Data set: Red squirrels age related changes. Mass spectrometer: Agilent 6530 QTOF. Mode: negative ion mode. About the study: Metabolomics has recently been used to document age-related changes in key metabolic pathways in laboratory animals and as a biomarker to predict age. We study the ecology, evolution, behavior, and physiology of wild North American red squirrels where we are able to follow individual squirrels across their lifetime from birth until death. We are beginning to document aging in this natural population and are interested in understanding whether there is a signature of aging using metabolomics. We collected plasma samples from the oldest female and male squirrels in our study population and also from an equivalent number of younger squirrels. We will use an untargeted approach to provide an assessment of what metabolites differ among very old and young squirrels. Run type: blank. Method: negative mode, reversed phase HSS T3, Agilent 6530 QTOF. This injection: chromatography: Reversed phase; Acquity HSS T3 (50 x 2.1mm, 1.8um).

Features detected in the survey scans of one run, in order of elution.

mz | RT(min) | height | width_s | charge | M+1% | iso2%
379.161 | 9.85 | 2.5e3 | 5 | 1 | 20 | -
207.931 | 9.87 | 1.4e3 | 127 | - | - | -
242.944 | 10.02 | 1.4e3 | 13 | - | - | -
973.989 | 10.04 | 1.4e3 | 4 | 2 | 85 | -
345.054 | 10.08 | 1.7e3 | 6 | - | - | -
806.820 | 10.08 | 1.6e3 | 4 | 2 | 70 | -
323.074 | 10.09 | 5.4e3 | 5 | 1 | 17 | -
313.046 | 10.10 | 2.5e3 | 5 | - | - | -
277.068 | 10.10 | 2.1e3 | 4 | - | - | -
211.097 | 10.11 | 2.2e3 | 5 | - | - | -
633.294 | 10.13 | 6.2e3 | 5 | 2 | 68 | -
638.309 | 10.13 | 1.5e3 | 6 | 2 | 74 | -
652.283 | 10.13 | 1.4e3 | 5 | 2 | 71 | -
622.519 | 10.13 | 1.4e3 | 4 | 2 | 65 | -
615.307 | 10.14 | 7.8e3 | 5 | 2 | 71 | -
651.283 | 10.14 | 1.7e3 | 5 | 2 | 58 | -
641.280 | 10.14 | 1.3e3 | 5 | 2 | 72 | -
256.955 | 10.16 | 2.1e3 | 7 | - | - | -
189.113 | 10.17 | 2.7e3 | 5 | - | - | -
537.267 | 10.20 | 1.4e3 | 4 | - | - | -
242.945 | 10.22 | 1.3e3 | 11 | - | - | -
219.846 | 10.26 | 1.4e3 | 42 | - | - | -
902.454 | 10.31 | 5.8e3 | 8 | 1 | 56 | -
145.087 | 10.31 | 2.2e3 | 5 | - | - | -
938.429 | 10.31 | 1.6e3 | 6 | 1 | 65 | -
469.724 | 10.38 | 1.4e3 | 4 | 2 | 53 | -
265.851 | 10.38 | 1.3e3 | 22 | - | - | -
962.435 | 10.39 | 5.6e3 | 4 | 1 | 48 | 18
231.034 | 10.41 | 1.2e3 | 20 | - | - | -
425.145 | 10.56 | 2.4e3 | 5 | 1 | 26 | -
210.040 | 10.56 | 1.9e3 | 5 | - | - | -
269.150 | 10.59 | 4.2e3 | 6 | 1 | 19 | -
188.071 | 10.59 | 3.1e3 | 5 | 1 | 14 | -
519.151 | 10.59 | 1.8e3 | 5 | 1 | 32 | -
256.059 | 10.59 | 1.5e3 | 5 | - | - | -
179.038 | 10.66 | 1.9e3 | 5 | - | - | -
338.091 | 10.69 | 1.7e3 | 5 | - | - | -
242.947 | 10.76 | 1.4e3 | 10 | - | - | -
317.114 | 10.81 | 4.5e3 | 5 | 1 | 17 | -
774.822 | 10.81 | 5.8e3 | 5 | 2 | 84 | -
487.304 | 10.83 | 1.6e3 | 8 | 1 | 28 | 44
242.944 | 10.85 | 1.5e3 | 34 | - | - | -
248.961 | 10.85 | 1.4e3 | 91 | - | - | -
781.357 | 10.88 | 1.7e3 | 5 | 2 | 76 | -
363.180 | 10.88 | 1.5e3 | 5 | 1 | 27 | -
259.027 | 10.89 | 3.0e3 | 13 | - | - | -
209.080 | 10.93 | 3.2e3 | 4 | - | - | -
209.078 | 10.94 | 3.7e3 | 3 | 1 | 10 | -
904.391 | 10.94 | 3.4e3 | 4 | 1 | 46 | 27
397.152 | 10.94 | 1.4e3 | 15 | - | - | -
159.101 | 10.94 | 1.2e3 | 7 | - | - | -
411.130 | 10.99 | 2.1e3 | 26 | - | - | -
242.944 | 10.99 | 1.6e3 | 14 | - | - | -
140.986 | 11.00 | 3.3e3 | 430 | - | - | -
552.247 | 11.07 | 1.8e3 | 5 | - | - | -
389.091 | 11.12 | 2.1e3 | 11 | - | - | -
485.167 | 11.14 | 5.5e3 | 5 | 1 | 28 | -
599.250 | 11.17 | 1.7e3 | 6 | 1 | 38 | -
203.128 | 11.21 | 1.5e3 | 6 | - | - | -
273.124 | 11.22 | 1.7e3 | 5 | - | - | -
317.114 | 11.23 | 4.5e3 | 5 | 1 | 20 | -
242.943 | 11.24 | 1.4e3 | 4 | - | - | -
171.102 | 11.28 | 3.8e3 | 8 | - | - | -
194.046 | 11.28 | 2.6e3 | 5 | - | - | -
198.113 | 11.30 | 1.3e3 | 6 | - | - | -
242.945 | 11.37 | 1.6e3 | 36 | - | - | -
383.153 | 11.38 | 3.2e3 | 11 | - | - | -
317.115 | 11.48 | 1.8e3 | 6 | - | - | -
484.124 | 11.50 | 2.3e3 | 5 | - | - | -
386.172 | 11.67 | 2.8e3 | 11 | - | - | -
331.130 | 11.72 | 4.9e3 | 5 | 1 | 17 | -
803.395 | 11.77 | 1.9e3 | 5 | 1 | 44 | -
219.847 | 11.80 | 1.6e3 | 39 | - | - | -
227.038 | 11.82 | 2.8e3 | 19 | - | - | -
345.155 | 11.92 | 3.4e3 | 6 | 1 | 18 | -
227.088 | 11.92 | 2.6e3 | 7 | - | - | -
405.177 | 11.92 | 5.1e3 | 5 | 1 | 21 | -
160.842 | 11.95 | 4.9e3 | 33 | - | - | -
243.124 | 11.95 | 1.9e3 | 6 | - | - | -
164.836 | 11.97 | 1.8e3 | 28 | - | - | -
544.254 | 11.97 | 1.8e3 | 5 | 2 | 62 | -
209.081 | 11.99 | 2.0e3 | 4 | - | - | -
255.113 | 12.00 | 7.3e3 | 4 | 1 | 16 | -
367.107 | 12.00 | 1.3e3 | 16 | - | - | -
242.946 | 12.02 | 1.6e3 | 28 | - | - | -
359.125 | 12.02 | 1.7e3 | 5 | - | - | -
439.161 | 12.06 | 2.7e3 | 5 | - | - | -
227.039 | 12.06 | 1.9e3 | 3 | - | - | -
962.464 | 12.08 | 1.9e3 | 5 | 2 | 112 | -
347.151 | 12.11 | 4.5e3 | 5 | - | - | -
178.977 | 12.14 | 2.7e3 | 429 | - | - | -
256.955 | 12.15 | 1.4e3 | 19 | - | - | -
707.763 | 12.16 | 3.7e3 | 5 | 2 | 71 | -
331.130 | 12.17 | 4.5e3 | 5 | 1 | 18 | -
718.752 | 12.17 | 1.3e3 | 6 | 2 | 57 | -
265.851 | 12.19 | 1.6e3 | 62 | - | - | -
617.737 | 12.21 | 2.2e3 | 5 | 2 | 65 | -
413.164 | 12.22 | 1.7e3 | 13 | - | - | -
219.846 | 12.24 | 1.8e3 | 24 | - | - | -
387.184 | 12.24 | 1.6e3 | 10 | - | - | -
